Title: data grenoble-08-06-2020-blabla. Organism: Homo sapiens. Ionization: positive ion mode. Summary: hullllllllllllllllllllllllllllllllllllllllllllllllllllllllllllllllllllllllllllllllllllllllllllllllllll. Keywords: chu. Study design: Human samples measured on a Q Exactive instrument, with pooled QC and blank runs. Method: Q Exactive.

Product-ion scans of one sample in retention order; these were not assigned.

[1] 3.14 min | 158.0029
53.039;3.1
55.935;9.8
78.998;8.7
84.045;3.8
95.050;3.0
97.008;38.0
106.992;23.4
111.968;4.1
112.076;5.5
125.003;100.0
128.951;4.4
129.979;3.8
146.961;7.2
153.956;4.2

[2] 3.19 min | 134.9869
55.935;15.3
72.938;5.9
78.998;12.3
79.055;3.3
90.948;5.5
97.008;100.0
106.992;5.5
107.050;4.4
125.003;28.7
125.961;6.3

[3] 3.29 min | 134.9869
55.935;14.7
72.938;7.3
78.998;10.8
90.948;6.7
97.008;100.0
106.992;4.7
107.049;3.5
125.003;27.5
125.961;5.0

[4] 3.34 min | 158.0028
53.039;3.4
55.935;9.8
78.998;9.1
84.045;4.1
97.008;39.0
106.992;21.1
111.969;6.3
112.076;4.7
112.112;3.7
125.003;100.0
128.951;4.1
129.979;4.1
146.961;7.2
153.956;3.9

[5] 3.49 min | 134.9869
55.935;16.1
72.938;7.2
78.998;10.7
90.948;7.4
97.008;100.0
106.992;5.7
107.049;3.0
125.003;27.5
125.961;5.1

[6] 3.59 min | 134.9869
55.935;14.4
72.938;6.0
78.998;11.9
90.948;4.9
97.008;100.0
106.992;6.0
107.049;3.5
125.003;26.6
125.961;4.6

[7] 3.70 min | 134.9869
55.935;16.9
72.938;7.5
78.998;11.6
90.948;4.7
97.008;100.0
106.992;6.5
107.049;3.5
125.003;29.5
125.961;6.3

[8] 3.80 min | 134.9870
55.935;15.7
72.938;8.2
78.998;12.2
90.948;6.7
97.008;100.0
106.992;5.3
107.049;4.9
125.003;28.3
125.961;5.1

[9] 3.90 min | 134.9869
55.935;14.5
72.938;7.0
78.998;12.4
90.948;6.5
97.008;100.0
106.992;4.4
107.049;3.7
125.003;27.9
125.961;4.6

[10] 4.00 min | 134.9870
55.935;17.0
72.938;7.5
78.998;12.2
90.948;6.4
97.008;100.0
106.992;4.8
107.049;3.2
125.003;27.4
125.961;5.4

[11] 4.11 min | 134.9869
55.935;17.7
72.938;8.5
78.998;12.7
90.948;6.0
97.008;100.0
106.992;5.3
107.049;4.0
125.003;27.2
125.961;6.5

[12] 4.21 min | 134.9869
55.935;18.0
72.938;8.8
78.998;13.1
90.948;6.9
97.008;100.0
106.992;6.2
107.050;3.7
125.003;28.8
125.961;5.2

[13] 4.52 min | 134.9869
55.935;19.4
72.938;9.4
78.998;12.1
90.948;7.3
97.008;100.0
106.992;7.1
125.003;27.1
125.961;6.5

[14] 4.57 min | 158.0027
55.935;4.2
78.998;9.7
97.008;39.3
106.992;21.9
125.002;100.0

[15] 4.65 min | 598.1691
140.016;96.0
166.032;11.8
182.027;53.0
208.042;26.1
225.069;5.7
254.047;4.5
271.074;100.0

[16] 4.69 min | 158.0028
55.935;3.4
78.998;10.9
97.008;40.9
106.992;25.3
125.003;100.0
148.018;3.2

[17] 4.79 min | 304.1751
60.082;25.4
69.072;17.2
73.066;3.3
85.030;100.0
97.067;12.9
115.077;11.1
125.062;52.2
143.072;34.2
144.104;6.9
161.083;8.7
227.094;13.7
245.106;12.5

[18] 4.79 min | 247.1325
70.030;30.4
74.025;27.4
86.098;100.0
88.041;8.4
132.104;36.8
155.120;7.5
201.126;68.0
229.122;3.8
247.132;38.0

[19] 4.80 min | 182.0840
80.051;11.9
108.046;100.0
109.030;3.0
113.966;3.1
122.062;6.4
140.019;3.2
140.073;56.9
141.057;3.4
150.057;3.2
164.073;3.6
182.084;99.1

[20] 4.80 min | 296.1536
60.082;10.8
85.030;100.0
107.051;11.4
237.079;6.1
296.153;72.3

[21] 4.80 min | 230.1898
97.009;3.2
98.062;6.9
100.077;4.7
125.005;7.6
125.109;26.7
126.093;89.8
143.120;14.4
185.131;100.0
207.047;8.9

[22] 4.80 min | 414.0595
125.006;30.6
126.014;39.3
136.064;22.9
137.068;9.1
144.025;8.1
156.025;12.7
162.043;14.9
166.033;8.1
227.009;19.2
241.042;11.8
281.103;9.4
282.106;20.1
285.015;8.2
414.059;100.0

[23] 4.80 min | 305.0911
57.035;4.0
85.030;11.7
95.015;4.0
101.062;5.5
129.057;100.0
141.020;7.4

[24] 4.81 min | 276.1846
60.082;10.2
69.072;9.1
85.030;100.0
103.041;6.7
115.077;4.8
144.104;3.3
145.052;7.8
196.037;14.4
199.100;3.1
217.110;6.1
276.184;92.8

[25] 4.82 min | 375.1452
108.046;21.0
140.073;11.4
182.084;100.0

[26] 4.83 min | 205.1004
118.067;17.8
132.083;7.0
144.083;14.9
146.062;70.8
159.094;8.5
170.062;5.3
188.073;100.0

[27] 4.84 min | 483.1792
123.069;13.3
124.076;5.5
257.106;3.7
259.087;11.5
275.117;12.6
277.097;36.2
292.120;10.3
307.144;100.0
483.179;93.3

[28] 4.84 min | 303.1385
84.083;4.7
85.030;3.6
108.046;3.7
110.062;24.3
152.073;100.0

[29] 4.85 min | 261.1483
69.072;7.3
84.046;49.1
86.098;100.0
108.046;5.8
130.052;14.0
132.104;61.1
182.084;3.4
198.115;14.4
244.122;12.8
261.148;38.1

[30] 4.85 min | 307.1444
213.081;2.4
216.066;5.9
230.084;3.0
231.091;19.3
242.083;2.9
243.091;53.0
244.099;5.3
257.107;8.9
258.115;2.5
259.086;56.6
273.102;7.3
274.110;40.4
289.134;37.7
307.144;100.0

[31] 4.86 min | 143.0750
55.019;2.8
69.035;8.0
78.999;2.2
97.009;6.0
97.030;2.5
102.015;2.1
116.065;3.3
117.072;2.8
120.026;33.9
125.025;4.4
126.093;2.2
143.075;100.0

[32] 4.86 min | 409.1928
118.067;8.2
132.083;6.0
144.083;11.2
146.062;52.4
159.094;3.5
170.063;3.1
188.073;96.5
205.100;100.0

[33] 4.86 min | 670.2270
118.067;5.6
144.083;8.3
146.062;46.5
159.094;6.0
188.073;100.0
205.100;82.6
409.193;14.4
466.134;7.3

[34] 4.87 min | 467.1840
85.030;3.6
123.069;31.5
230.119;6.0
245.107;14.9
261.102;15.6
275.118;9.7
291.149;100.0
467.184;96.5

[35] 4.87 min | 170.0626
55.936;3.0
68.066;1.3
68.070;1.2
88.970;2.9
93.059;1.5
97.009;1.7
115.056;16.8
128.953;17.0
142.067;18.2
146.963;14.3
146.984;2.3
148.020;1.9
152.072;1.4
170.063;100.0

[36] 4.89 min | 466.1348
96.987;5.0
118.067;14.7
132.082;4.7
144.083;8.4
146.062;60.6
170.790;4.3
188.073;88.6
205.100;100.0
230.848;5.3
237.738;5.0
274.805;5.0

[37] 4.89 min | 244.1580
60.082;4.8
83.051;11.8
85.030;100.0
101.062;3.7
185.083;23.2
198.116;4.2
244.158;36.1

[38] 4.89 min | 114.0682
68.051;8.2
69.072;1.2
72.046;2.0
72.939;7.4
73.048;1.9
86.062;1.7
86.073;10.9
90.950;3.8
91.002;1.3
91.059;7.2
96.083;1.1
104.084;2.1
108.960;1.2
114.068;100.0

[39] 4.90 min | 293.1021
56.051;4.7
60.046;4.1
74.062;10.9
84.046;3.7
86.062;15.9
88.041;8.7
102.057;6.4
114.057;14.4
132.068;70.9
136.078;4.9
160.063;100.0
182.084;3.5
293.101;41.4

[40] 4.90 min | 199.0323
74.098;31.7
78.999;7.5
97.010;22.4
100.078;9.5
106.994;36.1
125.005;100.0
128.953;8.1
140.109;13.2
146.963;8.8
148.021;4.3
153.141;9.3
157.136;5.2
158.005;35.9
176.016;34.3

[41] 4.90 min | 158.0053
56.051;3.2
78.999;10.4
95.087;11.2
97.010;40.1
106.994;24.7
112.114;24.8
125.005;100.0
130.067;8.6
148.021;5.6

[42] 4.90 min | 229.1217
69.072;6.8
70.031;7.8
70.067;6.8
72.083;26.3
84.046;21.5
86.098;10.1
115.052;30.1
118.088;15.1
138.093;9.9
146.062;7.7
155.120;55.0
183.116;100.0
188.073;9.3
229.124;9.4

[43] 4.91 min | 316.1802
60.083;14.7
81.072;10.1
85.030;77.5
109.067;16.8
127.077;2.9
137.062;30.1
144.104;4.0
155.073;2.9
211.099;9.6
257.106;4.8
316.180;100.0

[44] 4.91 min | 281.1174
70.031;26.1
74.025;13.1
84.046;8.3
107.051;12.9
120.083;100.0
129.068;4.8
130.052;25.3
131.051;3.3
147.078;3.6
148.027;3.5
152.073;3.7
166.089;33.0
235.111;39.4
281.117;35.1

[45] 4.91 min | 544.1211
94.067;3.0
122.062;4.9
185.055;10.3
198.063;3.1
289.069;3.0
292.095;5.4
293.077;2.7
302.078;7.6
304.093;66.7
306.109;3.3
316.093;14.2
320.089;21.1
366.077;30.7
544.121;100.0

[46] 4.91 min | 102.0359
56.051;6.8
56.966;30.4
57.035;13.0
60.046;12.6
61.041;3.2
74.062;6.4
79.020;15.7
84.046;10.1
85.030;100.0
87.070;8.6
88.025;10.2

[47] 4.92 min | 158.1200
56.051;6.0
69.072;11.4
74.025;5.5
78.999;3.2
95.087;19.5
97.009;8.3
106.994;7.1
112.114;100.0
125.005;23.7
158.120;11.9

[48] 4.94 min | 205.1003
118.067;16.0
132.083;6.6
144.083;14.6
146.062;66.7
159.094;9.8
170.062;6.1
188.073;100.0

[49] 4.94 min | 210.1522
110.098;2.5
164.146;63.2
168.030;2.1
210.152;100.0

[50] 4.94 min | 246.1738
57.072;4.5
60.082;8.2
85.030;100.0
187.099;14.9
246.173;48.6

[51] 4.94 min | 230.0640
55.056;15.3
97.009;29.3
106.994;9.2
125.005;24.6
126.093;9.3
129.057;16.1
148.020;13.5
161.041;27.2
179.052;64.0
185.131;9.0
189.037;100.0
207.047;63.2
212.094;8.2
225.058;21.2

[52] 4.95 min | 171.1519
69.035;28.3
72.046;28.2
79.056;93.2
83.051;35.2
89.073;35.4
97.009;28.9
107.051;99.8
111.046;41.7
125.062;25.7
129.057;50.0
135.046;100.0
148.021;34.1
153.057;22.8
171.152;48.0

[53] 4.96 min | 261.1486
84.046;57.2
86.098;100.0
121.067;31.1
122.070;71.9
130.052;14.2
132.104;75.3
139.097;7.4
181.108;22.1
197.131;17.9
198.116;12.9
202.028;9.1
219.054;9.6
244.121;13.4
261.149;39.7

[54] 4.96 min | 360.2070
60.082;7.9
79.056;5.2
85.030;9.8
93.072;6.4
95.051;4.1
97.067;21.2
111.082;3.3
121.067;6.9
139.077;34.4
157.088;7.4
239.095;9.5
265.111;10.7
315.087;3.9
360.207;100.0

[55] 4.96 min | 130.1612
55.056;3.5
56.051;2.9
56.059;6.9
57.072;23.6
69.035;6.1
70.039;12.1
74.098;24.5
78.999;7.0
84.046;35.8
84.083;29.1
97.010;71.2
112.049;3.5
120.026;19.1
130.161;100.0

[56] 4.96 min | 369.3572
67.056;10.2
81.072;17.9
83.087;7.7
93.072;8.9
95.087;19.9
105.072;11.1
107.088;10.3
109.103;15.5
119.087;8.1
133.103;8.1
135.119;11.9
147.119;18.4
161.135;16.3
369.357;100.0

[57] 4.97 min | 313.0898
130.052;5.4
140.019;66.0
149.008;6.4
162.024;5.5
166.035;61.7
182.030;22.9
184.046;5.1
194.030;6.8
208.046;100.0
225.073;15.1
253.068;6.8
271.079;23.0
295.079;17.6
313.090;41.8

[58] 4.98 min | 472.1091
65.040;5.2
93.035;4.1
93.059;3.9
99.057;3.8
108.046;8.9
134.062;20.7
136.078;10.8
160.089;4.8
188.085;6.8
194.041;3.3
198.025;14.7
296.074;100.0

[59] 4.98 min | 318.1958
55.056;5.4
60.082;14.9
69.071;3.3
83.087;14.1
85.030;61.9
93.072;3.5
111.082;9.0
129.093;2.9
139.078;8.1
144.104;3.9
157.088;18.7
175.099;23.2
259.122;9.8
318.196;100.0

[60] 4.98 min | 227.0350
55.056;10.5
83.087;6.6
100.114;100.0
209.168;21.4

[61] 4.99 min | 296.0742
65.040;15.0
84.046;32.0
85.050;12.9
93.035;12.4
108.047;22.6
120.083;60.4
121.086;69.0
134.062;43.0
136.078;16.3
166.089;31.6
167.092;51.4
188.085;11.9
198.025;26.4
296.074;100.0

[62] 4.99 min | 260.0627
93.072;3.6
121.067;100.0
138.093;13.5
180.105;27.8
201.025;10.2
218.051;10.1
260.063;47.6

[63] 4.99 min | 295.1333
84.046;34.0
103.056;5.5
107.051;3.7
120.083;100.0
130.052;7.4
131.051;4.7
144.068;6.3
149.062;3.6
166.089;64.7
186.094;8.6
232.100;6.0
278.106;6.3
295.133;32.0

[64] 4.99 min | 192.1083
61.012;28.3
69.072;100.0
73.067;17.4
87.028;5.5
97.067;24.2
115.077;51.1
128.109;5.5
175.081;95.7
192.107;4.4

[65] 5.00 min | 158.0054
55.056;15.4
78.999;10.8
83.051;33.7
97.010;39.5
106.994;26.3
112.114;7.8
125.005;100.0
148.021;5.9

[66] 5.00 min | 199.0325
55.936;4.1
74.098;28.4
78.999;6.9
97.009;21.2
100.078;8.6
106.994;32.8
125.005;100.0
128.953;7.2
135.947;3.8
146.963;7.5
148.021;3.6
158.005;38.9
176.016;39.1
176.975;3.3

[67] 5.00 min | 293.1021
74.062;10.8
86.062;14.5
88.041;9.2
114.057;11.1
123.068;24.3
124.072;11.7
132.068;67.3
160.063;100.0
245.107;10.0
247.113;26.2
259.113;11.4
263.107;34.4
277.123;25.7
293.106;39.4

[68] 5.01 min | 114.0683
58.030;11.4
58.067;5.2
68.051;12.5
70.067;95.3
72.083;11.5
72.939;8.4
86.062;4.3
86.073;13.0
86.098;7.0
91.059;5.0
96.083;5.3
114.068;100.0

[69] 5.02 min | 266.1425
60.082;5.5
85.030;100.0
105.035;8.4
207.068;15.4
266.142;49.3

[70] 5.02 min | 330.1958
57.035;1.8
60.082;10.5
79.056;3.2
81.072;5.3
85.030;55.4
95.087;12.8
105.072;5.4
109.067;1.8
123.082;33.5
144.104;3.2
151.077;24.0
169.088;4.3
253.110;4.0
330.196;100.0

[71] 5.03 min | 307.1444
123.069;6.0
200.072;3.6
215.096;3.2
227.096;2.1
228.068;1.5
243.091;15.1
244.099;2.3
257.107;2.4
258.091;1.8
259.123;40.8
275.118;29.7
289.133;3.0
290.141;36.7
307.144;100.0

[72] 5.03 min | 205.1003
118.067;17.8
120.083;10.0
132.083;7.7
144.083;12.9
146.062;63.2
159.094;8.6
170.062;5.0
188.073;100.0
205.101;5.2

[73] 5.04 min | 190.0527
58.997;6.4
69.072;4.9
86.098;5.9
101.044;13.4
162.057;100.0
167.058;3.0
173.066;5.8
190.053;77.2

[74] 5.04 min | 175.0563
56.051;8.6
69.072;5.0
70.067;3.3
96.070;3.7
125.004;6.2
129.050;100.0
130.052;13.9
157.045;5.5
175.056;17.7

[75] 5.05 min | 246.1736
60.082;8.3
85.030;100.0
85.066;4.1
187.099;13.6
246.173;57.4

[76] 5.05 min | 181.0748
69.047;1.3
96.046;9.1
96.058;1.8
111.970;1.6
116.974;2.0
124.042;13.4
124.053;30.4
129.981;1.1
135.057;29.7
137.084;1.2
138.069;1.7
142.063;8.4
163.053;1.8
181.075;100.0

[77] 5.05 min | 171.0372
55.056;11.2
72.046;54.8
78.999;13.5
79.056;5.2
83.087;16.1
89.073;68.9
97.009;79.5
107.952;5.3
120.026;37.7
130.010;32.0
130.969;5.9
144.083;9.0
148.021;100.0
148.979;18.0

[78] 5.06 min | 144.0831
70.067;2.5
71.051;1.5
84.083;1.1
85.030;3.0
93.038;2.0
98.062;13.1
98.098;12.3
99.046;5.1
117.072;1.5
121.968;2.5
126.057;1.2
126.093;1.3
128.051;1.4
144.083;100.0

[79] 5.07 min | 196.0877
69.047;4.5
110.073;8.1
111.077;10.0
113.966;5.3
138.068;41.9
139.072;100.0

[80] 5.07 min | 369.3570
67.056;8.7
69.072;8.1
81.072;19.7
93.072;10.1
95.087;21.2
105.072;8.4
107.087;8.9
109.103;18.3
119.088;10.3
121.103;8.1
135.119;15.8
147.119;23.0
161.135;13.6
369.357;100.0

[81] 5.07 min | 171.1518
55.056;14.6
72.046;61.7
78.999;16.2
83.087;16.6
89.073;66.3
97.010;85.4
120.026;40.1
125.963;9.7
126.093;17.7
130.010;37.2
130.969;11.3
148.021;98.5
148.979;31.8
171.152;100.0

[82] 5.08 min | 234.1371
72.046;9.9
84.082;11.2
85.067;5.2
88.041;15.5
103.077;4.8
104.073;100.0
130.052;5.3
130.088;6.5
152.072;4.8
184.100;4.9
188.077;24.6
202.110;10.0
216.127;13.0
234.136;28.0

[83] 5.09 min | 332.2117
55.056;5.6
60.082;11.9
83.087;6.4
85.030;63.2
97.103;13.4
107.088;3.7
125.098;21.2
143.109;4.0
144.104;3.5
171.104;10.5
189.115;26.3
211.135;3.9
273.137;5.5
332.211;100.0

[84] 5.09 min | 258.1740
60.082;8.9
69.072;4.3
85.030;100.0
97.067;5.7
199.099;16.1
234.955;3.5
258.174;55.3

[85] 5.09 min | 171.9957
59.051;7.5
68.051;6.8
70.031;11.3
70.067;6.9
72.046;7.6
72.083;6.8
89.073;6.6
89.942;10.9
107.952;10.7
108.083;7.5
125.963;14.2
126.093;100.0
130.968;16.8
148.979;54.2

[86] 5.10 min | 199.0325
74.098;24.7
78.999;7.1
93.072;9.7
97.009;21.8
106.994;32.3
109.049;7.9
117.072;6.5
125.005;100.0
135.082;16.1
146.964;6.2
157.054;8.4
158.005;36.5
163.078;14.4
176.016;40.4

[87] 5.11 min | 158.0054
78.999;11.2
97.010;42.2
106.994;24.0
125.005;100.0
148.021;6.7

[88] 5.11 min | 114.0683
55.056;58.9
68.051;11.7
69.072;14.1
70.067;6.6
72.939;11.4
73.048;4.0
79.056;5.8
86.073;11.9
90.950;4.5
91.059;8.0
96.083;5.0
97.067;2.6
97.103;10.3
114.068;100.0

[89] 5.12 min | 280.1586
60.082;11.4
85.030;100.0
91.056;9.0
108.046;8.5
109.055;3.4
156.050;3.3
158.046;3.3
198.062;4.0
200.057;3.5
221.084;6.1
280.158;68.7

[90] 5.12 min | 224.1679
69.072;4.4
86.098;2.1
93.072;3.9
102.950;1.6
109.090;1.6
110.098;26.6
122.099;2.6
153.961;1.4
155.977;6.8
159.971;1.6
177.959;4.6
178.162;45.5
200.975;8.0
224.168;100.0

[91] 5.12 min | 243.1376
69.072;29.8
83.062;7.0
84.046;38.1
86.098;3.6
97.067;8.8
101.073;10.4
114.093;13.2
129.068;17.5
130.052;100.0
147.078;23.5
197.131;5.9
226.110;15.5
243.137;33.2
